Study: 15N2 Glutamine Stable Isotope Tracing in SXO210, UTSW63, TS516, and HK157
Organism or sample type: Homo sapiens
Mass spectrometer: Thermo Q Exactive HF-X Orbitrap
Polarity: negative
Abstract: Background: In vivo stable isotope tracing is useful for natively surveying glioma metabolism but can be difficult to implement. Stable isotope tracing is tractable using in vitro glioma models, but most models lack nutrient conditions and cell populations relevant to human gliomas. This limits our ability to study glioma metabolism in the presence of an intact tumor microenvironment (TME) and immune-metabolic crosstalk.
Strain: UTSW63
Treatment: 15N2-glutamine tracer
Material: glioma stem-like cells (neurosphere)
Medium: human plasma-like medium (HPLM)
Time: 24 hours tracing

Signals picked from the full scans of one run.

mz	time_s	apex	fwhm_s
124.015	454	1.2e5	8
96.977	454	6.2e4	11
72.009	454	5.1e4	13
119.011	454	4.9e4	8
332.024	454	4.6e4	13
316.050	454	4.4e4	13
261.036	454	4.3e4	22
96.020	454	3.9e4	7
270.024	454	3.6e4	9
274.040	454	3.3e4	10
273.982	454	3.1e4	9
284.033	454	3.1e4	24
379.028	454	3.0e4	6
377.037	454	2.9e4	10
298.114	455	3.1e5	7
307.113	455	6.5e4	5
175.061	455	6.2e4	7
100.985	455	4.9e4	48
167.028	455	4.4e4	6
193.026	455	3.2e4	46
203.028	456	8.6e4	6
157.006	456	5.3e4	28
114.028	456	3.5e4	36
144.066	456	2.8e4	8
144.991	456	2.7e4	6
344.958	456	2.7e4	7
94.925	457	3.1e5	8
176.009	457	2.4e5	7
89.037	457	1.5e5	9
74.025	457	1.4e5	21
200.054	457	1.2e5	6
239.039	457	9.3e4	6
220.944	457	8.2e4	6
178.006	457	7.7e4	6
88.056	457	6.3e4	8
180.087	457	5.8e4	16
170.043	457	5.4e4	10
142.979	457	5.2e4	8
101.042	457	4.3e4	27
143.991	457	3.8e4	6
122.033	457	3.8e4	22
156.965	457	3.7e4	8
328.925	457	3.4e4	7
87.046	457	3.2e4	5
76.970	459	1.9e5	24
118.969	459	1.6e5	7
140.986	459	1.0e5	14
96.976	459	8.4e4	22
116.934	459	7.3e4	70
154.965	459	6.3e4	35
308.116	459	6.1e4	17
202.945	459	5.9e4	10
176.044	459	5.4e4	7
238.910	459	4.9e4	6
144.975	459	3.2e4	6
98.972	459	2.7e4	7
116.972	460	5.7e5	8
208.026	460	2.8e5	528
165.040	460	2.6e5	10
194.905	460	1.7e5	16
232.979	460	1.3e5	55
95.980	460	8.4e4	31
242.985	460	8.1e4	34
316.879	460	4.6e4	7
222.937	460	3.9e4	7
119.947	461	3.5e5	7
224.021	461	1.3e5	58
121.944	461	1.1e5	6
134.047	461	1.0e5	12
272.032	461	7.6e4	71
140.071	461	6.2e4	16
74.962	461	6.2e4	6
195.905	461	3.5e4	8
80.965	462	1.0e5	9
195.042	462	4.2e4	17
163.061	462	3.7e4	6
284.775	463	2.7e5	6
150.886	463	2.7e5	14
300.749	463	2.3e5	6
170.833	463	2.3e5	15
286.772	463	2.1e5	5
173.082	463	1.9e5	13
270.798	463	1.4e5	5
172.830	463	1.4e5	7
168.836	463	1.4e5	15
78.919	463	1.3e5	11
290.088	463	1.3e5	5
80.917	463	1.2e5	15
389.786	463	1.2e5	10
168.857	463	1.2e5	14
150.889	463	1.2e5	14
154.880	463	8.2e4	5
219.034	463	7.9e4	6
371.815	463	7.2e4	6
138.019	463	6.2e4	78
236.105	463	6.1e4	6
163.840	464	5.8e5	9
156.043	464	4.2e5	9
224.040	464	3.2e5	9
253.941	464	3.1e5	8
152.883	464	2.9e5	6
318.010	464	2.9e5	10
92.944	464	2.3e5	6
309.096	464	1.9e5	6
92.911	464	1.9e5	8
224.805	464	1.9e5	7
434.893	464	1.7e5	8
196.065	464	1.7e5	14
158.040	464	1.6e5	7
155.911	464	1.6e5	5
288.120	464	1.4e5	5
166.860	464	1.3e5	11
167.834	464	1.2e5	9
241.921	464	1.2e5	10
334.913	464	1.1e5	10
315.854	464	9.7e4	13
132.030	464	9.2e4	3
297.883	464	8.5e4	11
205.052	464	6.9e4	12
199.954	465	3.7e5	8
406.902	465	3.4e5	10
112.896	465	2.4e5	11
146.866	465	2.2e5	7
315.041	465	1.9e5	10
144.869	465	1.9e5	7
181.015	465	1.5e5	7
381.905	465	1.3e5	10
87.972	465	1.3e5	5
112.897	465	1.3e5	9
70.946	467	4.7e5	6
440.872	467	2.9e5	6
140.976	467	2.6e5	6
142.973	467	2.4e5	6
379.908	467	2.4e5	9
96.987	467	2.0e5	8
112.999	467	1.8e5	66
278.938	467	1.5e5	6
89.970	467	1.4e5	5
242.961	467	1.3e5	6
358.912	467	1.1e5	9
439.875	467	1.1e5	6
248.054	467	1.0e5	9
195.976	467	8.9e4	5
119.037	467	8.6e4	9
408.899	467	6.6e4	10
311.912	468	5.6e5	8
346.891	468	5.2e5	8
361.007	468	4.5e5	8
137.940	468	3.6e5	10
396.865	468	3.3e5	6
246.057	468	2.7e5	11
199.937	468	2.7e5	8
282.033	468	2.4e5	9
576.030	468	2.4e5	7
102.019	468	2.4e5	16
180.031	468	2.2e5	452
286.879	468	2.0e5	5
111.947	468	1.8e5	7
174.953	468	1.7e5	8
233.924	468	1.5e5	11
407.902	468	1.5e5	7
233.934	468	1.2e5	6
136.891	468	1.0e5	14
300.891	468	9.6e4	11
309.170	468	6.8e4	17
203.092	468	6.7e4	14
169.029	468	6.7e4	25
144.866	468	6.6e4	11
86.025	468	6.5e4	14
77.581	468	6.5e4	7
404.892	468	6.3e4	7
174.964	469	5.0e5	9
288.908	469	4.8e5	9
251.945	469	4.2e5	8
124.000	469	4.2e5	6
234.931	469	4.2e5	8
165.837	469	4.0e5	8
380.905	469	4.0e5	8
215.091	469	3.8e5	10
302.927	469	3.5e5	9
260.917	469	3.5e5	11
125.004	469	3.2e5	6
335.902	469	2.9e5	6
176.961	469	2.8e5	5
261.072	469	2.6e5	7
124.012	469	2.5e5	5
343.994	469	2.5e5	8
159.984	469	2.5e5	6
348.888	469	2.4e5	7
379.135	469	2.4e5	6
190.035	469	2.3e5	5
212.928	469	2.2e5	9
292.891	469	2.0e5	10
236.928	469	2.0e5	5
196.074	469	2.0e5	10
127.029	469	2.0e5	5
351.976	469	1.8e5	9
98.025	469	1.7e5	430
275.935	469	1.7e5	10
81.953	469	1.7e5	6
